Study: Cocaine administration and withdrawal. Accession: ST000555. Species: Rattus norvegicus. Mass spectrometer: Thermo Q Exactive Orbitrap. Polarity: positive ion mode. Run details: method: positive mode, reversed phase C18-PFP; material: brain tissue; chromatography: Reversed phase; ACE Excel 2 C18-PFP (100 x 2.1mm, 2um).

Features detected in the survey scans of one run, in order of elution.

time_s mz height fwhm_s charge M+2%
321 467.3 3.4e4 2 - -
321 402.4 3.1e4 4 - -
321 352.2 3.1e4 5 - -
321 394.4 2.7e4 5 - -
321 512.2 2.6e4 11 - -
321 703.6 2.1e4 4 - -
321 708.9 2.1e4 3 - -
322 873.5 5.0e4 7 - -
322 312.3 4.4e4 3 - -
322 317.3 3.3e4 3 - -
322 664.5 3.3e4 3 - -
322 287.1 2.5e4 7 - -
322 635.7 2.2e4 7 - -
322 740.4 2.2e4 9 - -
322 509.5 2.1e4 6 - -
322 488.2 5.2e4 4 1 -
322 400.2 4.7e4 2 - -
322 610.3 3.8e4 3 - -
322 532.4 3.4e4 4 - -
322 356.2 2.8e4 3 - -
322 576.3 2.4e4 2 - -
322 613.5 2.2e4 2 - -
323 542.3 6.0e4 2 1 -
323 637.5 4.1e4 2 - -
323 638.4 3.0e4 12 - -
323 552.2 2.7e4 4 - -
323 254.0 7.4e4 2 - -
323 228.5 7.0e4 2 - -
323 246.2 3.5e4 3 - -
323 563.5 2.4e4 2 - -
323 254.2 1.0e5 3 - -
323 522.1 1.0e5 2 - -
323 535.3 9.2e4 2 1 -
323 244.2 8.7e4 2 - -
323 497.2 8.3e4 2 - -
323 237.2 8.1e4 2 - -
323 245.2 8.0e4 2 - -
323 494.1 7.9e4 2 1 -
323 523.2 6.6e4 2 - -
323 501.4 5.6e4 1 - -
323 439.5 5.3e4 3 - -
323 460.3 5.3e4 2 - -
323 471.5 5.2e4 2 - -
323 464.3 4.8e4 2 - -
323 549.2 4.3e4 3 - -
323 517.3 4.2e4 2 - -
323 550.2 4.1e4 2 - -
323 461.0 3.8e4 2 - -
323 537.4 3.6e4 5 - -
323 567.1 3.3e4 5 - -
323 579.7 2.3e4 10 - -
324 491.4 3.5e4 3 - -
325 288.4 4.3e4 3 - -
325 630.0 3.4e4 5 - -
325 614.4 2.5e4 7 - -
325 209.3 2.4e4 4 - -
325 518.4 2.2e4 11 - -
325 519.2 2.2e4 8 - -
325 378.3 8.3e4 5 - -
325 302.2 5.0e4 2 - -
325 444.1 4.6e4 3 - -
325 195.1 3.7e4 4 - -
325 119.1 2.9e4 6 - -
325 708.1 2.8e4 4 - -
325 362.1 2.6e4 12 - -
325 162.1 2.5e4 11 - -
325 218.2 2.4e4 4 - -
325 728.6 2.3e4 4 - -
325 540.3 2.3e4 4 - -
325 424.3 2.2e4 3 - -
325 474.2 2.4e4 5 - -
325 490.5 2.1e4 4 - -
325 285.2 2.1e4 4 - -
326 160.3 3.8e4 4 - -
326 171.2 3.2e4 5 - -
326 309.3 2.8e4 4 - -
326 319.2 2.8e4 4 - -
326 762.3 2.6e4 4 1 -
326 427.3 2.6e4 4 - -
326 304.2 2.5e4 5 - -
326 220.2 2.4e4 5 - -
326 690.5 2.2e4 4 - -
326 689.5 2.2e4 6 - -
326 167.1 8.7e4 5 - -
326 191.2 8.2e4 5 - -
326 640.4 7.2e4 2 1 -
326 318.1 7.1e4 4 - -
326 104.3 7.0e4 4 - -
326 714.3 5.8e4 2 1 -
326 722.5 5.3e4 2 - -
326 449.7 5.3e4 4 - -
326 679.5 5.2e4 3 - -
326 766.4 5.0e4 2 - -
326 200.1 3.9e4 4 - -
326 719.5 3.8e4 2 - -
326 234.1 3.7e4 6 - -
326 674.6 3.6e4 4 - -
326 301.1 3.6e4 4 - -
326 645.7 3.0e4 2 - -
326 613.3 3.0e4 8 - -
